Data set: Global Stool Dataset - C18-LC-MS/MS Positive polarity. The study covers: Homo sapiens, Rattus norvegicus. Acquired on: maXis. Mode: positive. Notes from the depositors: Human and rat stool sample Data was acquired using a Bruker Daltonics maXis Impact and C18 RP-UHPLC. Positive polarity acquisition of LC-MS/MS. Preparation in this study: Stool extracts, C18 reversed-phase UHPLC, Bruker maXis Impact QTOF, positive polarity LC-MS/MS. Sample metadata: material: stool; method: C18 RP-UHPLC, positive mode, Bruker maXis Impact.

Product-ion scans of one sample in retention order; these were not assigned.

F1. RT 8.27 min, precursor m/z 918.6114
over 30%:
526.317, 508.306, 492.311, 488.320, 527.320, 355.263
5 to 30%:
373.273, 309.257, 489.322, 510.321, 509.309, 528.331, 506.331, 339.268, 524.339, 337.253, 493.315, 490.308

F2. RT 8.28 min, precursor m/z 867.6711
over 30%:
357.278, 439.357, 457.368, 421.347
5 to 30%:
203.181, 358.283, 207.175, 427.357, 458.369, 381.315, 440.360, 175.147, 189.165, 473.297, 149.134, 219.171, 161.133, 422.348

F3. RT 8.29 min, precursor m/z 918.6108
over 30%:
526.316, 508.306, 492.311, 527.319
5 to 30%:
509.308, 488.319, 309.257, 510.319, 355.263, 528.329, 493.314, 373.275, 490.296, 489.323, 339.268, 337.252, 506.331, 356.267

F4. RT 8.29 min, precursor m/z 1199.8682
over 30%:
415.283
5 to 30%:
416.285, 807.575, 433.292, 357.279, 808.577
up to 5%:
417.289, 434.295, 809.582, 608.420, 358.283

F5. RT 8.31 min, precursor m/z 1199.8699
over 30%:
415.283
5 to 30%:
416.286, 807.576, 433.294, 808.581
up to 5%:
417.288, 434.295, 809.580

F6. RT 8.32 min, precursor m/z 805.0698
over 30%:
415.283
5 to 30%:
357.279, 416.286, 433.293, 358.283
up to 5%:
608.921, 608.422, 449.257

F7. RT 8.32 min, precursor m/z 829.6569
over 30%:
401.342, 357.278, 383.332
5 to 30%:
402.345, 299.257, 438.359, 419.353, 257.226, 358.279, 403.347, 135.117, 384.337, 440.280, 203.180, 121.101
up to 5%:
189.164, 420.353, 215.179

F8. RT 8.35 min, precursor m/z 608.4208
over 30%:
357.279, 431.247, 449.258, 358.282
5 to 30%:
467.269, 450.262, 413.239, 432.250, 275.203, 395.228, 339.267, 468.270, 247.171, 261.187, 135.115, 243.211, 149.136, 221.154

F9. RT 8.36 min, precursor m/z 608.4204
over 30%:
357.279, 449.257
5 to 30%:
358.282, 431.247, 467.267, 432.248, 450.259, 275.200, 413.235, 339.269, 221.153, 163.147, 261.185, 215.176, 359.286, 135.118
up to 5%:
429.232, 447.242

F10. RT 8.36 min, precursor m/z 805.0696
over 30%:
415.283
5 to 30%:
413.267, 357.279, 416.286, 433.293, 414.270, 358.283
up to 5%:
608.418, 608.922, 449.258, 431.244

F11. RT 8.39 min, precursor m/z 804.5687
over 30%:
415.283, 413.267, 357.279
5 to 30%:
416.285, 414.271, 433.293, 358.283
up to 5%:
608.420, 449.258, 608.922, 434.294, 355.261, 431.247, 356.266

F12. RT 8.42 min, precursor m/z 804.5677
over 30%:
415.283, 413.268, 357.279
5 to 30%:
416.286, 414.271, 433.293, 358.283
up to 5%:
449.259, 355.264, 339.267, 431.246, 608.425, 373.272, 359.285

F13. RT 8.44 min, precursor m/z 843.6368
over 30%:
397.311, 415.322
5 to 30%:
398.314, 416.324, 357.279, 399.318
up to 5%:
358.283, 395.294, 417.327, 355.264, 383.331, 379.300, 213.163, 287.201, 195.137, 413.305, 249.183

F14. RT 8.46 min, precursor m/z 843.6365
over 30%:
397.311, 415.322
5 to 30%:
398.315, 416.325, 357.280, 395.294, 358.284
up to 5%:
413.305, 417.328, 399.318, 383.332, 414.308, 213.163, 365.319, 379.300, 287.200, 227.180, 241.194

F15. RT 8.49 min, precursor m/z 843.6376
over 30%:
397.311, 415.322
5 to 30%:
398.314, 416.325, 357.279
up to 5%:
399.318, 358.281, 379.299, 417.327, 287.200

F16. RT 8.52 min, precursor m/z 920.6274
over 30%:
492.313, 510.323, 493.315
5 to 30%:
511.326, 339.269, 494.318
up to 5%:
415.321, 397.311, 512.328, 528.334, 321.257, 236.092, 468.369, 175.148, 201.163, 340.270

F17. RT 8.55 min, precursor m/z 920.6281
over 30%:
492.313, 510.323, 493.316
5 to 30%:
511.326, 339.269
up to 5%:
494.318, 236.092, 528.333, 321.258, 175.147, 340.272, 512.329, 201.164

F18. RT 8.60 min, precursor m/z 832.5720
over 30%:
299.259, 440.278
5 to 30%:
441.280, 300.262, 422.268, 155.070, 268.263, 379.226, 492.315, 532.309, 173.080, 442.287, 358.279, 180.106, 216.066, 313.278
up to 5%:
517.344, 632.274

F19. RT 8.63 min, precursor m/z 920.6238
over 30%:
492.311, 493.315, 510.322
5 to 30%:
511.324, 339.266, 397.311, 393.263, 468.371, 494.315, 473.321, 415.320
up to 5%:
175.151, 161.134, 398.315, 512.328, 316.154, 340.273, 321.259

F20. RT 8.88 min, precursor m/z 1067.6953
over 30%:
504.348, 492.312, 522.358, 505.353
5 to 30%:
166.086, 493.311, 540.368, 339.271, 528.334, 155.071, 510.325, 541.374, 321.254, 523.365, 508.290, 529.340, 249.132, 191.088

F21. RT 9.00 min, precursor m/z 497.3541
over 30%:
184.073
5 to 30%:
497.357, 313.270, 185.076, 125.001
up to 5%:
104.104, 165.090, 133.103, 135.119, 159.118, 191.179, 186.076, 201.160, 263.199, 253.191, 149.136, 168.118, 313.208

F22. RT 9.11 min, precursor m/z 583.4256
over 30%:
329.200, 311.190, 347.213, 293.180
5 to 30%:
330.206, 329.245, 583.422, 339.269, 155.073, 344.232, 312.198, 98.988, 267.084, 295.220, 348.210, 215.174, 189.125, 424.756

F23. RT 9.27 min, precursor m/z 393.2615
over 30%:
393.261, 135.117
5 to 30%:
123.118, 127.073, 353.200, 295.223, 161.136, 155.069, 336.203, 119.084, 334.158, 331.131, 283.119, 311.187, 335.193, 142.076, 193.203, 274.081

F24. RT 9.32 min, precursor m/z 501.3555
over 30%:
501.354, 499.376
5 to 30%:
498.355, 459.248, 221.153
up to 5%:
483.349, 301.153, 161.130, 195.000, 469.365, 150.102, 370.382, 225.107, 498.314, 453.510, 285.189, 299.144, 485.818

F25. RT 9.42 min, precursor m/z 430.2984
over 30%:
298.274
5 to 30%:
280.263, 299.276, 271.205, 281.266, 253.195, 116.071
up to 5%:
297.223, 121.101, 103.020, 159.119, 115.022, 203.180, 98.061, 145.059, 157.102, 99.044, 171.114

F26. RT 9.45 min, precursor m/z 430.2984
over 30%:
298.274
5 to 30%:
280.264, 299.275, 271.206, 116.070, 253.195, 98.064, 281.267
up to 5%:
297.221, 300.281, 413.303, 145.101, 121.101, 355.264, 147.112, 125.096, 175.117, 254.199

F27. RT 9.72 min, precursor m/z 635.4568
over 30%:
355.216, 337.204
5 to 30%:
338.211, 293.214, 351.192, 303.177, 335.167, 224.066, 352.087, 353.121, 336.123, 496.346, 513.974, 356.224, 335.128, 366.284, 212.112, 356.275

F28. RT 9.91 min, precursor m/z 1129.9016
over 30%:
359.295
5 to 30%:
360.298, 341.283
up to 5%:
323.273, 149.133, 195.137, 163.148, 342.287, 361.301, 177.163, 209.153, 263.200, 245.226, 249.184, 135.117, 223.169, 191.179, 169.122

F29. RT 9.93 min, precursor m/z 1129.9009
over 30%:
359.295
5 to 30%:
360.297, 341.283, 323.275, 195.138
up to 5%:
149.132, 209.153, 205.196, 223.169, 177.163, 263.199, 342.287, 361.299, 249.184, 135.116, 163.147, 237.186, 191.181

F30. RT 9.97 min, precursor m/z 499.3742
over 30%:
499.375, 124.039, 433.260
5 to 30%:
451.271, 497.359, 469.364, 415.257, 416.251, 95.088, 191.112, 397.239, 140.102, 452.274, 175.146, 162.138, 398.252, 333.155, 434.276

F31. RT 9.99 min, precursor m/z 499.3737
over 30%:
499.376, 124.039, 451.271, 433.264
5 to 30%:
497.357, 415.251, 416.262, 469.371, 470.370, 451.327, 397.241, 173.144, 249.177, 223.147, 293.789, 169.072, 405.688, 355.272

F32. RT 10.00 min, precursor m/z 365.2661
over 30%:
365.266
5 to 30%:
275.155, 257.220, 341.203, 201.163, 159.119, 125.024, 203.145, 273.262, 133.103, 56.890, 109.101, 297.066, 153.130, 161.132, 233.134, 210.079, 130.100

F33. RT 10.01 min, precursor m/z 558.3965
over 30%:
426.372
5 to 30%:
427.376, 558.394, 187.146, 556.858, 540.328, 116.067, 556.347, 109.101, 313.273, 513.330, 312.195, 151.074, 428.377
up to 5%:
203.179, 132.052, 287.136, 409.336

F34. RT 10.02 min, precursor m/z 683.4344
over 30%:
683.435
5 to 30%:
365.262, 230.148, 363.092, 148.078, 189.168, 221.045, 349.005, 388.255, 502.092, 235.166, 681.433, 680.418, 77.081, 385.194, 544.249, 129.075, 115.092

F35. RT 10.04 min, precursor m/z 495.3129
over 30%:
155.010, 124.038
5 to 30%:
98.985, 165.092, 147.118, 451.267, 433.258, 452.279, 467.346, 95.939, 207.105, 434.266, 486.729, 274.077, 219.052, 372.178, 154.851, 119.082

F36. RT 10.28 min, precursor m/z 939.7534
over 30%:
639.486, 640.490, 357.231
5 to 30%:
339.219, 375.240, 641.494, 358.235, 340.223
up to 5%:
376.246, 359.234

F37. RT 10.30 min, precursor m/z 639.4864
over 30%:
339.221, 357.231, 375.242, 319.222
5 to 30%:
321.210, 346.271, 340.222, 376.244, 639.487, 358.236, 322.215, 133.086, 363.254, 343.225, 337.202, 320.226, 363.187, 342.206

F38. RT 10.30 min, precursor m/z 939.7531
over 30%:
639.487, 640.490, 357.231
5 to 30%:
339.219, 375.242, 641.492, 358.235, 340.225
up to 5%:
642.496, 638.477, 637.469, 353.198, 643.477, 341.207, 376.246, 321.207

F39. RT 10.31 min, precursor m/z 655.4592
over 30%:
355.193, 337.182
5 to 30%:
356.197, 338.185, 335.172, 353.186, 336.179, 299.113, 655.458
up to 5%:
373.203, 346.269, 357.198, 354.197, 339.183, 277.219, 189.005, 371.189, 374.208

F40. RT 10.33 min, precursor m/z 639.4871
over 30%:
339.220, 357.232, 375.243
5 to 30%:
358.236, 319.225, 639.492, 321.210, 346.272, 340.222, 376.242, 322.217, 339.270, 359.239, 165.093, 320.227, 323.268, 337.201, 377.254

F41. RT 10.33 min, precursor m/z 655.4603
over 30%:
355.193, 337.182
5 to 30%:
356.196, 338.183, 373.211, 335.177, 353.179, 323.252, 357.198, 299.113, 271.082, 371.193, 655.464
up to 5%:
201.055, 339.182, 227.124, 185.017, 336.185

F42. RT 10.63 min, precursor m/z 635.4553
over 30%:
355.216, 337.204, 321.240
5 to 30%:
373.224, 356.219, 635.457, 570.361, 339.207, 594.271, 165.092, 371.190, 337.142, 338.210, 374.231, 373.181, 171.118, 355.259, 571.370

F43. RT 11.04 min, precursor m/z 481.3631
over 30%:
481.367, 451.359, 434.328
5 to 30%:
479.317, 348.285, 435.324, 436.336, 189.168, 221.200, 248.217, 332.157, 357.274, 213.164, 452.361, 187.150, 416.301, 307.240, 379.162

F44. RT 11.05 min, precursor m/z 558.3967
over 30%:
426.371, 427.374
5 to 30%:
558.399, 319.188, 428.383, 467.315, 466.718, 244.178, 279.195, 121.103, 139.037, 166.087, 265.212, 408.357, 116.068, 457.012, 245.185, 359.281

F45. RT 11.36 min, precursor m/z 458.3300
over 30%:
326.305, 327.309
5 to 30%:
165.088, 280.267, 355.191, 147.107, 246.080, 225.921, 116.074, 195.073, 127.057, 181.088, 213.164, 119.047, 133.100, 283.260, 298.269, 135.119

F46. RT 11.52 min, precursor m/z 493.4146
over 30%:
493.414
5 to 30%:
448.339, 192.049, 474.339, 231.035, 373.225, 104.111
up to 5%:
124.092, 130.063, 229.184, 314.851, 491.151, 166.091, 123.093, 140.068, 313.277, 457.355, 458.403

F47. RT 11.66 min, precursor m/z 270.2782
over 30%:
270.280
5 to 30%:
258.198, 201.166, 147.080, 145.100, 135.118, 163.116
up to 5%:
149.093, 173.099, 115.071, 158.151, 191.180, 107.086, 142.007, 121.099, 177.018, 141.976, 171.028

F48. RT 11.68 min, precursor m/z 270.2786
over 30%:
270.279
5 to 30%:
157.099, 171.084, 145.103, 177.979, 163.114, 156.098, 129.069, 228.270, 230.030, 128.063, 140.993, 133.066, 131.084, 149.099
up to 5%:
142.961, 164.995, 187.183

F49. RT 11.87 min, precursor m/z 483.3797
over 30%:
483.381, 481.360
5 to 30%:
453.372, 327.230, 154.053, 162.115, 141.075, 189.160, 373.264, 225.089, 300.167, 173.005, 407.190, 112.084, 211.105, 279.228, 373.217, 319.787

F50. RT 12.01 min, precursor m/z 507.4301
over 30%:
507.430, 444.350, 462.353
5 to 30%:
238.177, 417.359, 445.348, 463.360, 426.327, 416.349, 314.213, 340.262, 341.265, 100.978, 124.101, 137.067, 179.228, 274.130, 92.889

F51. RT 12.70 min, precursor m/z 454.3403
over 30%:
454.342
5 to 30%:
200.127, 369.143, 231.112, 437.329, 120.090, 201.076, 375.117, 154.056, 121.097, 315.194, 418.872, 340.237, 96.079, 192.102, 241.011, 393.185, 155.024

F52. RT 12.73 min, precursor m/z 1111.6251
over 30%:
1111.618
5 to 30%:
1035.603, 183.103, 1036.607, 1037.615, 48.919, 559.103, 141.089, 966.587, 246.101, 1054.616, 666.306, 201.112, 537.038, 709.187, 229.145, 299.207, 431.256

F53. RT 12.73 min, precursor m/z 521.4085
over 30%:
521.409, 503.397
5 to 30%:
151.086, 299.213, 313.230, 519.406, 229.147, 519.276, 215.200, 301.224, 285.195, 128.051, 457.348, 105.069, 129.065, 329.694, 440.949, 134.021

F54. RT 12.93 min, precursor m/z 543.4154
over 30%:
543.420
5 to 30%:
185.130, 492.314, 214.070, 144.078, 229.123, 357.211, 490.288, 139.066, 165.082, 154.172, 196.126, 499.391, 192.063, 159.115, 463.212, 496.353, 525.374

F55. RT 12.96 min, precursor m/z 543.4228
over 30%:
543.423
5 to 30%:
520.410, 143.020, 250.968, 295.160, 342.205, 174.993, 490.289, 136.042, 170.102, 461.088, 337.257, 351.732, 262.111, 372.960, 539.297, 190.055, 221.166

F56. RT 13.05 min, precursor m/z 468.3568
over 30%:
468.353
5 to 30%:
186.063, 305.286, 316.002, 121.101, 140.065, 177.066, 169.020, 421.284, 184.210, 186.981, 309.300, 269.180, 424.259, 177.092, 345.290, 401.717, 175.069

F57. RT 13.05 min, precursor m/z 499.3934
over 30%:
499.394
5 to 30%:
317.098, 349.268, 465.298, 209.109, 290.927, 377.048, 387.334, 277.060, 338.001, 264.901, 443.327, 357.143, 424.333, 494.747, 150.990, 214.172, 411.380

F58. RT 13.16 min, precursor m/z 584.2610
over 30%:
299.139
5 to 30%:
301.153, 286.130, 300.143, 288.145, 297.123, 227.118, 287.134
up to 5%:
269.105, 584.260, 302.157, 271.143, 271.107, 298.127, 211.088, 239.116, 569.238

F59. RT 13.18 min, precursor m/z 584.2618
over 30%:
299.139, 300.141
5 to 30%:
301.153, 286.131, 288.145, 227.116, 297.121, 269.105
up to 5%:
302.156, 271.141, 287.130, 584.263, 271.106, 225.099, 289.147, 213.101, 240.128, 211.083

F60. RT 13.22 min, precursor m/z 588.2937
over 30%:
301.155
5 to 30%:
288.147, 302.157, 299.138
up to 5%:
588.292, 289.150, 273.123, 303.160

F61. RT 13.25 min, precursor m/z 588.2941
over 30%:
301.155
5 to 30%:
288.147, 302.157, 299.139, 289.149
up to 5%:
588.293, 273.159, 273.123, 303.160

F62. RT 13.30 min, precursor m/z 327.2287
over 30%:
327.228
5 to 30%:
124.087, 243.886, 284.293, 285.278, 82.038, 256.264, 107.084, 282.272, 122.103, 165.114, 111.116, 97.103, 98.094, 191.175, 255.085, 102.091, 243.225

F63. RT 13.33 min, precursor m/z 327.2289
over 30%:
327.230
5 to 30%:
284.295, 243.882, 189.010, 186.223, 325.215, 285.296, 115.967, 232.863, 261.895, 102.108, 123.986, 172.982, 193.084, 241.215, 124.085, 165.110, 209.134

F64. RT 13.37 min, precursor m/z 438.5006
over 30%:
438.504
5 to 30%:
140.070, 271.313, 209.117, 246.198, 187.219, 252.072, 189.021, 329.164, 171.042, 184.072, 214.260, 121.101, 270.315, 286.264, 195.767, 205.092, 353.146

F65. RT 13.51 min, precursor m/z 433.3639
over 30%:
431.181, 191.106, 151.073
5 to 30%:
415.148, 431.274, 164.107, 149.020, 152.079, 416.156, 394.993, 189.092, 193.197, 192.107, 142.043, 191.015, 199.186, 431.238, 179.103

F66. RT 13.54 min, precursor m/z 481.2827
over 30%:
481.282
5 to 30%:
340.164, 211.860, 240.135, 137.058, 104.110, 159.045, 151.117, 396.171, 319.990, 182.065, 254.926, 245.123, 339.219, 211.108, 256.923, 443.298, 333.217

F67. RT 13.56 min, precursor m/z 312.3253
over 30%:
312.327
5 to 30%:
310.310, 116.105, 256.260, 147.079, 135.121, 211.111, 241.128, 200.099, 230.051, 98.973, 107.075, 203.133, 270.276, 242.207, 235.113, 297.141, 102.090

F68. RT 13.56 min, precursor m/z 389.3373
over 30%:
149.023, 389.340
5 to 30%:
150.025, 145.098, 355.265, 283.262, 285.078, 387.297, 361.087, 374.182, 148.090, 220.865, 225.987, 331.071, 356.088, 342.246, 121.028, 124.127

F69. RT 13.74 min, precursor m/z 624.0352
over 30%:
622.029
5 to 30%:
540.004, 558.018, 477.986, 475.995
up to 5%:
624.032, 331.955, 455.986, 291.935, 289.940, 415.971, 393.975, 351.960, 395.966

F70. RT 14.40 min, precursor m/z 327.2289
over 30%:
327.229
5 to 30%:
325.212, 215.889, 202.864, 174.990, 210.882, 158.963, 263.894, 220.871, 240.879, 186.223, 107.072, 235.897, 245.877, 115.961, 195.879, 192.897, 217.884

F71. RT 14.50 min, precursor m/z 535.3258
over 30%:
535.323
5 to 30%:
319.796, 201.863, 363.785, 287.116, 354.817, 381.809, 318.791, 336.794, 382.818, 297.765, 426.795, 309.814, 408.786, 533.337, 324.364, 257.159, 379.799

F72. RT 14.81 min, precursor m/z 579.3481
over 30%:
579.351
5 to 30%:
415.277, 577.407, 343.222, 413.273, 576.425, 363.138, 416.184, 574.270, 509.671, 534.302, 345.202, 453.277, 535.198, 131.042, 158.961, 300.119, 409.166

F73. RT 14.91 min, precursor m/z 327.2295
over 30%:
327.229, 220.867
5 to 30%:
325.219, 228.896, 215.890, 235.895, 217.886, 210.881, 222.866, 238.881, 243.885, 192.869, 115.965, 251.908, 186.218, 194.870, 245.885, 231.874

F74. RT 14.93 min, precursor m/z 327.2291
over 30%:
327.229
5 to 30%:
233.900, 192.871, 215.888, 217.886, 238.878, 220.869, 263.890, 235.898, 228.900, 230.893, 210.885, 231.862, 158.960, 325.213, 230.869, 243.884, 186.222
